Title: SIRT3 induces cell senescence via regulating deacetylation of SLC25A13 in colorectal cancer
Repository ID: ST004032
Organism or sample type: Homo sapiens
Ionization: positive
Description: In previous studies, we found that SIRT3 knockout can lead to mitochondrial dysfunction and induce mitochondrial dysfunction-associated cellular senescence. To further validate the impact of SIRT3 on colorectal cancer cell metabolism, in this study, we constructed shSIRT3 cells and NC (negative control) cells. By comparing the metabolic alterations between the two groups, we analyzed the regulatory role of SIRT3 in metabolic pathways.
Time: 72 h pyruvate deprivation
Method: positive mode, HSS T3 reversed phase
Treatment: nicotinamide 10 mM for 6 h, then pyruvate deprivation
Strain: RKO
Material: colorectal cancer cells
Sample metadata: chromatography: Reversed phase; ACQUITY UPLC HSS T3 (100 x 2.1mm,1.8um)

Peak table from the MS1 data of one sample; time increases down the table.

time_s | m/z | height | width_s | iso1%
67 | 386.923 | 1.2e6 | 3 | -
67 | 136.969 | 8.0e5 | 4 | -
67 | 590.884 | 8.0e5 | 4 | -
67 | 205.956 | 7.7e5 | 5 | -
67 | 243.940 | 6.0e5 | 4 | -
68 | 206.954 | 1.1e6 | 5 | -
68 | 624.376 | 5.8e5 | 4 | -
68 | 212.040 | 5.3e5 | 4 | -
68 | 190.058 | 4.3e5 | 3 | -
68 | 447.902 | 3.4e5 | 5 | -
69 | 476.904 | 4.8e6 | 5 | 17
69 | 544.892 | 4.2e6 | 6 | 25
69 | 680.865 | 3.3e6 | 5 | 26
69 | 816.839 | 2.2e6 | 5 | 36
69 | 623.876 | 1.6e6 | 4 | -
69 | 793.843 | 1.1e6 | 4 | 63
69 | 861.831 | 1.0e6 | 4 | 52
69 | 760.350 | 5.4e5 | 4 | -
69 | 1020.801 | 5.2e5 | 4 | -
69 | 141.015 | 4.1e5 | 8 | -
69 | 413.264 | 4.1e5 | 9 | -
69 | 597.869 | 3.9e5 | 4 | -
69 | 157.047 | 3.8e5 | 9 | -
69 | 828.337 | 3.7e5 | 4 | -
69 | 237.145 | 3.6e5 | 9 | -
70 | 612.878 | 3.8e6 | 5 | 19
70 | 309.202 | 3.0e6 | 12 | 21
70 | 748.853 | 2.9e6 | 5 | 28
70 | 83.022 | 2.3e6 | 12 | -
70 | 327.050 | 2.2e6 | 6 | -
70 | 884.826 | 1.9e6 | 5 | 33
70 | 152.031 | 1.9e6 | 9 | -
70 | 589.882 | 1.7e6 | 4 | -
70 | 657.869 | 1.5e6 | 5 | 56
70 | 759.849 | 1.5e6 | 4 | -
70 | 217.046 | 1.3e6 | 13 | -
70 | 725.856 | 1.2e6 | 5 | 59
70 | 827.837 | 1.2e6 | 4 | -
70 | 555.888 | 1.1e6 | 4 | -
70 | 218.185 | 1.1e6 | 11 | -
70 | 952.814 | 1.1e6 | 5 | 36
70 | 167.031 | 1.0e6 | 11 | -
70 | 463.024 | 9.8e5 | 5 | -
70 | 598.998 | 7.6e5 | 4 | -
70 | 631.863 | 6.7e5 | 4 | -
70 | 963.811 | 6.3e5 | 4 | -
70 | 356.904 | 5.9e5 | 4 | -
70 | 195.098 | 5.3e5 | 11 | -
70 | 692.363 | 5.0e5 | 4 | -
70 | 226.068 | 5.0e5 | 10 | -
70 | 665.856 | 4.6e5 | 4 | -
70 | 217.104 | 4.4e5 | 9 | -
70 | 862.332 | 4.2e5 | 4 | 130
70 | 183.062 | 3.8e5 | 7 | -
70 | 492.878 | 3.6e5 | 4 | -
70 | 353.265 | 3.3e5 | 6 | -
71 | 804.840 | 4.5e6 | 4 | -
71 | 514.873 | 4.5e6 | 5 | -
71 | 174.937 | 3.7e6 | 5 | -
71 | 582.859 | 3.4e6 | 5 | -
71 | 532.892 | 3.4e6 | 4 | -
71 | 185.041 | 2.7e6 | 12 | -
71 | 744.840 | 2.2e6 | 4 | -
71 | 635.375 | 2.0e6 | 4 | -
71 | 691.863 | 1.7e6 | 4 | -
71 | 601.381 | 1.6e6 | 4 | 44
71 | 703.361 | 1.6e6 | 3 | -
71 | 135.002 | 1.5e6 | 8 | -
71 | 805.342 | 1.4e6 | 4 | -
71 | 914.808 | 1.3e6 | 3 | -
71 | 106.026 | 1.3e6 | 12 | -
71 | 239.161 | 1.2e6 | 11 | -
71 | 136.048 | 1.2e6 | 13 | -
71 | 168.146 | 1.1e6 | 7 | -
71 | 166.047 | 1.1e6 | 14 | -
71 | 259.063 | 1.1e6 | 6 | -
71 | 531.011 | 1.0e6 | 4 | -
71 | 880.814 | 1.0e6 | 4 | -
71 | 997.805 | 9.5e5 | 4 | -
71 | 907.323 | 9.4e5 | 4 | -
71 | 975.811 | 9.3e5 | 4 | -
71 | 922.794 | 9.0e5 | 4 | -
71 | 152.068 | 9.0e5 | 10 | -
71 | 636.877 | 8.9e5 | 4 | -
71 | 873.329 | 8.7e5 | 4 | -
71 | 643.362 | 8.7e5 | 4 | -
71 | 895.824 | 8.4e5 | 4 | -
71 | 711.349 | 8.1e5 | 4 | -
71 | 1009.303 | 7.9e5 | 4 | -
71 | 155.031 | 7.9e5 | 11 | -
71 | 270.976 | 7.7e5 | 4 | -
71 | 211.093 | 7.5e5 | 7 | -
71 | 124.073 | 7.5e5 | 9 | -
71 | 395.037 | 7.4e5 | 5 | -
71 | 288.917 | 7.1e5 | 4 | -
71 | 209.078 | 7.1e5 | 10 | -
71 | 733.843 | 7.1e5 | 4 | -
71 | 424.891 | 6.7e5 | 5 | -
71 | 140.031 | 6.6e5 | 12 | -
71 | 187.057 | 6.1e5 | 8 | -
